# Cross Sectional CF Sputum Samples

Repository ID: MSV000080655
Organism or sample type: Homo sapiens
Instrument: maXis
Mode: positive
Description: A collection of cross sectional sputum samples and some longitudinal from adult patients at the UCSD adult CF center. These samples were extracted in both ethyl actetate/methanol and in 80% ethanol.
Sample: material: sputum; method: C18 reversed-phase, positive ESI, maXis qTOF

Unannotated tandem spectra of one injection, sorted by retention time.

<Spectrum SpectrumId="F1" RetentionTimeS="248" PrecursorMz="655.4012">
<mz_values>211.133 425.234 441.302 310.207 183.138 231.162 312.149 120.065 213.146 187.096</mz_values>
<intensity_values>100 64 63 51 48 47 41 25 23 22</intensity_values>
</Spectrum>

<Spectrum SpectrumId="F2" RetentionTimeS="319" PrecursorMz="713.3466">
<mz_values>713.344 351.185 143.100 129.086 139.071 86.078 98.045 438.851 216.125 249.162</mz_values>
<intensity_values>100 29 21 16 16 15 14 14 14 13</intensity_values>
</Spectrum>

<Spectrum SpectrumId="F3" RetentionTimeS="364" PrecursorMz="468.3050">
<mz_values>184.061 134.009 124.979 306.980 185.060 138.891 238.217 440.835 271.953 285.223</mz_values>
<intensity_values>100 11 11 11 10 10 10 10 10 10</intensity_values>
</Spectrum>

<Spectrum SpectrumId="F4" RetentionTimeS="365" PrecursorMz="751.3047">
<mz_values>437.189 438.194 439.190 242.140 337.224 436.842 637.065 452.181 452.773 571.059</mz_values>
<intensity_values>100 34 15 13 12 12 12 12 12 11</intensity_values>
</Spectrum>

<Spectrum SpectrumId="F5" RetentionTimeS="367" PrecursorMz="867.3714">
<mz_values>453.164 454.168 455.163 437.188 406.192</mz_values>
<intensity_values>100 29 17 6 5</intensity_values>
</Spectrum>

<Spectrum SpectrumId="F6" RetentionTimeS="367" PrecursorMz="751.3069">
<mz_values>437.189 438.197 439.197 337.094 215.137 440.191 562.300 86.080 249.152 157.119</mz_values>
<intensity_values>100 38 10 7 7 7 6 6 6 6</intensity_values>
</Spectrum>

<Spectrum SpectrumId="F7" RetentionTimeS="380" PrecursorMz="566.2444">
<mz_values>479.214 142.934 480.212 124.921 194.994 461.204 63.963 164.911 198.973 481.213</mz_values>
<intensity_values>100 18 16 16 14 13 11 11 10 10</intensity_values>
</Spectrum>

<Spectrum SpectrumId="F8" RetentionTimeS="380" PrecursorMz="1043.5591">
<mz_values>337.267 522.279 338.273 504.265 339.270 522.344 104.089 229.104 106.037 318.178</mz_values>
<intensity_values>100 48 42 16 15 15 14 10 9 8</intensity_values>
</Spectrum>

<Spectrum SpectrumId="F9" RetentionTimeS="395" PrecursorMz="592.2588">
<mz_values>505.226 124.924 506.233 142.931 229.974 120.069 408.302 313.254 145.085 140.048</mz_values>
<intensity_values>100 31 28 27 16 11 11 11 10 10</intensity_values>
</Spectrum>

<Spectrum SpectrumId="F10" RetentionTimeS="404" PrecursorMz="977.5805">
<mz_values>454.291 339.283 436.273 455.294 437.282 313.271 393.230 340.295 124.000 456.284</mz_values>
<intensity_values>100 42 34 27 25 24 23 22 19 18</intensity_values>
</Spectrum>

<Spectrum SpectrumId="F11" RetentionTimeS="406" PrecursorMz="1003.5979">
<mz_values>339.284 480.305 340.288 524.290 481.306 341.290</mz_values>
<intensity_values>100 47 26 10 10 5</intensity_values>
</Spectrum>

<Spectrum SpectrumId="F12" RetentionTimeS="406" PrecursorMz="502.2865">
<mz_values>339.287 120.952 459.243 340.288 163.997 265.245 194.994 110.092 460.246 135.106</mz_values>
<intensity_values>100 52 33 26 22 21 19 16 15 14</intensity_values>
</Spectrum>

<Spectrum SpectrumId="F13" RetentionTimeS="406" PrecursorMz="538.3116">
<mz_values>339.284 111.104 324.035 340.285 98.967 136.003 163.068 165.169 459.243 138.058</mz_values>
<intensity_values>100 27 14 13 13 12 12 12 12 12</intensity_values>
</Spectrum>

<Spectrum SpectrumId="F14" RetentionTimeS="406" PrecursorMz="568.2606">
<mz_values>481.228 184.058 142.934 509.258 482.233 124.920 510.278 146.968 159.104 512.300</mz_values>
<intensity_values>100 38 38 27 20 18 17 17 13 11</intensity_values>
</Spectrum>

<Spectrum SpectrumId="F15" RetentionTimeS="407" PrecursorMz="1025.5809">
<mz_values>502.287 496.340 546.279 497.338 503.294 339.286 547.273 518.323 460.244 207.986</mz_values>
<intensity_values>100 60 50 25 22 19 19 18 16 13</intensity_values>
</Spectrum>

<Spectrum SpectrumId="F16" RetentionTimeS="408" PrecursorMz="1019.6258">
<mz_values>496.334 498.342 497.335 339.281 518.328 519.327 524.280 544.328 104.091 366.174</mz_values>
<intensity_values>100 39 31 30 30 19 13 10 10 10</intensity_values>
</Spectrum>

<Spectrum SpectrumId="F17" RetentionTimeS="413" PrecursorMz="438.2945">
<mz_values>266.275 267.279 284.287 364.259 285.294 154.998 421.281</mz_values>
<intensity_values>100 25 22 13 7 6 5</intensity_values>
</Spectrum>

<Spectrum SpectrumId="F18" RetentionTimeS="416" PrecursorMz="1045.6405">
<mz_values>522.351 523.360 544.335 1043.702 104.089 339.288 184.060 524.287 524.357 525.298</mz_values>
<intensity_values>100 40 26 20 17 15 15 14 11 11</intensity_values>
</Spectrum>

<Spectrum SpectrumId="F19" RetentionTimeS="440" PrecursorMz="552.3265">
<mz_values>367.316 368.318 369.323 95.069 126.122 288.015 111.101 98.086 149.122 381.318</mz_values>
<intensity_values>100 19 15 11 11 11 11 11 10 10</intensity_values>
</Spectrum>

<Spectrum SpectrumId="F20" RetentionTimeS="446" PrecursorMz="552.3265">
<mz_values>184.061 367.311 185.062 167.137 98.962 167.979 177.094 271.157 185.085 550.414</mz_values>
<intensity_values>100 65 21 17 15 15 14 14 13 13</intensity_values>
</Spectrum>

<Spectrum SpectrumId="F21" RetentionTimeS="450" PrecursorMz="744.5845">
<mz_values>184.061 341.784 227.095 322.880 217.102 572.043 149.049 292.094 445.116 572.362</mz_values>
<intensity_values>100 12 11 11 10 10 10 10 10 10</intensity_values>
</Spectrum>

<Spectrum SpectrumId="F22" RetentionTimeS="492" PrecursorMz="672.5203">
<mz_values>184.063 91.057 264.272 104.085 168.028 309.064 134.980 461.281 148.862 162.036</mz_values>
<intensity_values>100 13 11 11 10 10 10 9 9 9</intensity_values>
</Spectrum>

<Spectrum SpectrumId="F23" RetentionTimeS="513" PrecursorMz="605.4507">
<mz_values>325.204 326.216 343.216 259.080 603.403 326.264 340.254 379.281 164.062 176.056</mz_values>
<intensity_values>100 26 21 19 19 14 13 13 12 12</intensity_values>
</Spectrum>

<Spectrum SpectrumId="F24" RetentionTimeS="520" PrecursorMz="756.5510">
<mz_values>184.062 146.963 756.544 431.858 697.479 552.499 740.524 365.167 104.089 290.080</mz_values>
<intensity_values>100 11 11 8 7 7 7 6 6 6</intensity_values>
</Spectrum>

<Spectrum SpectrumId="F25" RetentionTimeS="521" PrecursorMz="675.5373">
<mz_values>184.060 184.026 335.969 83.068 185.060 109.099 236.924 219.049 423.222 579.532</mz_values>
<intensity_values>100 16 14 14 14 13 13 13 12 12</intensity_values>
</Spectrum>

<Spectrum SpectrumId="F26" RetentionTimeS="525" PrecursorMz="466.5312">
<mz_values>466.529 103.993 131.052 163.058 169.953 242.273 352.223 45.922 397.794 270.967</mz_values>
<intensity_values>100 15 13 13 13 12 12 12 12 11</intensity_values>
</Spectrum>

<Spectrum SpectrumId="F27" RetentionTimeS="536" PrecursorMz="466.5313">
<mz_values>466.530 464.254 176.059 89.044 132.090 133.073 253.913 209.056 214.241 223.158</mz_values>
<intensity_values>100 10 10 10 9 9 9 8 8 8</intensity_values>
</Spectrum>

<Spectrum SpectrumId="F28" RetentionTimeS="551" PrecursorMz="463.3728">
<mz_values>154.083 151.063 425.162 170.973 187.132 217.976 292.301 323.151 376.358 397.306</mz_values>
<intensity_values>100 99 93 91 86 86 85 84 84 81</intensity_values>
</Spectrum>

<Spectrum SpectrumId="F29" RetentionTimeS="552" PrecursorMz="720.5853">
<mz_values>184.061 185.066 540.497 124.990 203.125 219.211 283.260 95.946 225.158 345.222</mz_values>
<intensity_values>100 28 10 10 9 9 9 8 8 8</intensity_values>
</Spectrum>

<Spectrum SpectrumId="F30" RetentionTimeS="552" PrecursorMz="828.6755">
<mz_values>184.062 185.066 828.685 463.915 86.080 770.575 298.863 98.941 195.008 468.822</mz_values>
<intensity_values>100 21 20 14 14 13 13 12 12 12</intensity_values>
</Spectrum>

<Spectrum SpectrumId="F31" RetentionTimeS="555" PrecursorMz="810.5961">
<mz_values>184.062 185.066 207.986 146.970 627.543 810.599 625.507 750.494 808.581 626.510</mz_values>
<intensity_values>100 18 10 9 9 8 8 8 8 7</intensity_values>
</Spectrum>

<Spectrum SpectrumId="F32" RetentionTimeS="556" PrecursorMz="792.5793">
<mz_values>184.062 185.061 606.552 605.545 604.540 788.596 735.523 792.590 726.574 100.067</mz_values>
<intensity_values>100 35 31 30 15 11 11 10 10 10</intensity_values>
</Spectrum>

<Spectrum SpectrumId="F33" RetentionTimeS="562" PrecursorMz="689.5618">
<mz_values>184.062 185.070 132.158 147.070 203.043 226.948 399.409 462.106 124.997 280.181</mz_values>
<intensity_values>100 25 15 15 14 12 12 12 11 11</intensity_values>
</Spectrum>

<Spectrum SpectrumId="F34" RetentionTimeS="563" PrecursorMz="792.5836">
<mz_values>184.062 605.549 606.548 339.287 186.064 184.089 733.503 790.535 735.529 125.114</mz_values>
<intensity_values>100 34 21 16 15 14 13 12 12 11</intensity_values>
</Spectrum>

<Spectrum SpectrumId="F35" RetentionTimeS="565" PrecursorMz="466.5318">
<mz_values>466.533 134.991 133.076 270.302 242.277 205.042 160.028 204.044 103.991 134.005</mz_values>
<intensity_values>100 17 11 9 9 9 9 9 8 8</intensity_values>
</Spectrum>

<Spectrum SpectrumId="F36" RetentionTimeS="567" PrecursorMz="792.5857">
<mz_values>184.062 605.549 606.551 185.062 97.081 733.512 75.053 734.514 607.554 190.010</mz_values>
<intensity_values>100 62 19 15 15 15 13 13 12 12</intensity_values>
</Spectrum>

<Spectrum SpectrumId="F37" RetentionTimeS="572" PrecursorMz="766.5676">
<mz_values>184.062 216.915 709.518 707.485 625.524 163.996 185.065 86.079 179.966 358.755</mz_values>
<intensity_values>100 17 17 17 12 11 10 9 8 7</intensity_values>
</Spectrum>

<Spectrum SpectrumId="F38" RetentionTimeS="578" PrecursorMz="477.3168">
<mz_values>133.072 477.322 171.052 233.021 365.199 192.049 276.100 267.289 337.127 312.295</mz_values>
<intensity_values>100 90 79 65 64 58 58 57 56 55</intensity_values>
</Spectrum>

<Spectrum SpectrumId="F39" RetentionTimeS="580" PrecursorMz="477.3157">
<mz_values>228.257 365.186 417.184 134.985 162.990 477.315 225.027 181.072 269.125 252.048</mz_values>
<intensity_values>100 89 80 75 71 65 64 62 62 61</intensity_values>
</Spectrum>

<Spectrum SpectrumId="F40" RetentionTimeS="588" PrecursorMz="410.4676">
<mz_values>410.470 186.210 198.984 353.157 100.922 197.062 405.848 188.999 216.915 214.249</mz_values>
<intensity_values>100 25 16 14 14 12 12 11 11 11</intensity_values>
</Spectrum>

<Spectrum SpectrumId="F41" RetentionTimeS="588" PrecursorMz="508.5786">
<mz_values>508.577 492.545 134.987 232.890 421.882 90.096 166.190 502.092 170.184 210.150</mz_values>
<intensity_values>100 29 14 12 11 11 10 10 10 10</intensity_values>
</Spectrum>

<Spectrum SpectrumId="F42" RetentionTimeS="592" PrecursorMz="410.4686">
<mz_values>410.468 109.085 187.212 184.879 364.200 242.269 235.092 152.055 246.221 270.304</mz_values>
<intensity_values>100 11 9 7 6 6 6 5 5 5</intensity_values>
</Spectrum>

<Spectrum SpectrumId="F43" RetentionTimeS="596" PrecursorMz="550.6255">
<mz_values>550.624 247.896 134.997 194.013 380.206 435.128 209.073 260.003 79.034 427.318</mz_values>
<intensity_values>100 16 14 14 14 14 13 13 13 13</intensity_values>
</Spectrum>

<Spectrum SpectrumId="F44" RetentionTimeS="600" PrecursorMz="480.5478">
<mz_values>480.546 256.255 242.271 85.080 337.099 145.922 184.877 123.066 89.038 80.928</mz_values>
<intensity_values>100 12 6 5 5 4 4 4 4 4</intensity_values>
</Spectrum>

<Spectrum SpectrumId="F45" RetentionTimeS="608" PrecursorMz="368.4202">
<mz_values>368.421 134.989 187.122 271.154 284.286 255.920 256.117 184.877 324.350 313.177</mz_values>
<intensity_values>100 21 12 10 10 10 9 9 9 9</intensity_values>
</Spectrum>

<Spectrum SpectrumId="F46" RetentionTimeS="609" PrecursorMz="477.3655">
<mz_values>256.289 284.297 256.258 136.033 340.316 220.195 121.048 176.051 341.193 184.875</mz_values>
<intensity_values>100 93 83 65 63 57 54 53 51 50</intensity_values>
</Spectrum>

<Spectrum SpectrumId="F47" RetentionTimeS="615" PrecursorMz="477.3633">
<mz_values>256.256 228.219 216.907 240.256 134.987 147.000 475.498 339.166 162.031 228.259</mz_values>
<intensity_values>100 52 42 32 29 29 29 28 27 27</intensity_values>
</Spectrum>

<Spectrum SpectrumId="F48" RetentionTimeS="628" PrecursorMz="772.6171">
<mz_values>184.063 185.068 226.945 397.232 142.936 195.965 176.069 362.286 400.809 402.878</mz_values>
<intensity_values>100 22 21 15 14 14 13 13 13 13</intensity_values>
</Spectrum>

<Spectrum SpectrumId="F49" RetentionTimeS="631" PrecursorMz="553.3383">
<mz_values>550.625 497.278 551.627 209.096 498.281 176.052 441.210 151.004 534.552 242.838</mz_values>
<intensity_values>100 72 39 25 23 22 21 18 17 16</intensity_values>
</Spectrum>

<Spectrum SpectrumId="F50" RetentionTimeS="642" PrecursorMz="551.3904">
<mz_values>327.136 215.006 439.264 328.139 551.385 440.266 393.257 281.130 441.260 237.137</mz_values>
<intensity_values>100 97 48 23 19 17 8 7 6 6</intensity_values>
</Spectrum>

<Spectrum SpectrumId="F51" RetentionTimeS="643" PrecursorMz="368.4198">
<mz_values>368.419 324.324 90.960 326.349 325.314 282.314 298.160 267.146 325.350 134.987</mz_values>
<intensity_values>100 14 13 13 12 12 12 11 10 8</intensity_values>
</Spectrum>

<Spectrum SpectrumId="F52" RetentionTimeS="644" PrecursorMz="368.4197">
<mz_values>368.420 325.328 176.053 161.076 166.149 116.092 150.997 324.319 87.959 182.885</mz_values>
<intensity_values>100 13 9 9 9 8 8 8 8 8</intensity_values>
</Spectrum>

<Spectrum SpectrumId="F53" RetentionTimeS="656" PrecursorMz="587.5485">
<mz_values>587.548 216.920 159.958 585.524 134.005 214.067 80.931 176.059 178.099 120.993</mz_values>
<intensity_values>100 16 12 12 11 11 11 11 11 10</intensity_values>
</Spectrum>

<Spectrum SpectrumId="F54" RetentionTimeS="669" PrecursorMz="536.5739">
<mz_values>536.575 282.272 254.274 284.285 282.302 299.298 492.545 147.010 533.400 281.287</mz_values>
<intensity_values>100 90 30 22 21 20 20 19 17 17</intensity_values>
</Spectrum>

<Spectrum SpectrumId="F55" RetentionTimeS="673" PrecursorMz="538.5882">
<mz_values>536.574 282.273 492.548 254.274 283.273 538.594 299.300 300.299 281.284 216.914</mz_values>
<intensity_values>100 75 35 30 28 24 22 21 20 16</intensity_values>
</Spectrum>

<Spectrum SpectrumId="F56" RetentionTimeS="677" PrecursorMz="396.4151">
<mz_values>396.415 284.294 134.987 237.012 254.826 394.276 171.113 228.190 122.053 300.136</mz_values>
<intensity_values>100 23 22 14 14 14 14 13 13 12</intensity_values>
</Spectrum>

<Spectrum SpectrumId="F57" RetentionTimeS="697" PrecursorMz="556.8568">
<mz_values>226.942 218.912 149.120 264.842 285.927 233.030 235.092 384.046 277.095 198.987</mz_values>
<intensity_values>100 68 41 39 39 38 37 37 37 36</intensity_values>
</Spectrum>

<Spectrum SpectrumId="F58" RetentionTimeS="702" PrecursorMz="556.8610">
<mz_values>216.910 90.958 133.070 158.951 123.062 449.383 134.989 80.936 132.973 206.871</mz_values>
<intensity_values>100 83 74 46 44 41 41 40 39 38</intensity_values>
</Spectrum>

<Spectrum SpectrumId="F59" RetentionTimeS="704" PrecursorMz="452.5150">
<mz_values>452.513 190.007 405.355 242.272 301.098 109.062 192.008 324.149 80.924 279.177</mz_values>
<intensity_values>100 20 17 16 13 12 12 12 12 12</intensity_values>
</Spectrum>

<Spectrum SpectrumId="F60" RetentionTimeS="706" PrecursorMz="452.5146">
<mz_values>452.514 162.038 295.159 134.005 220.000 203.173 257.295 149.012 339.041 262.123</mz_values>
<intensity_values>100 13 12 11 11 11 10 10 9 9</intensity_values>
</Spectrum>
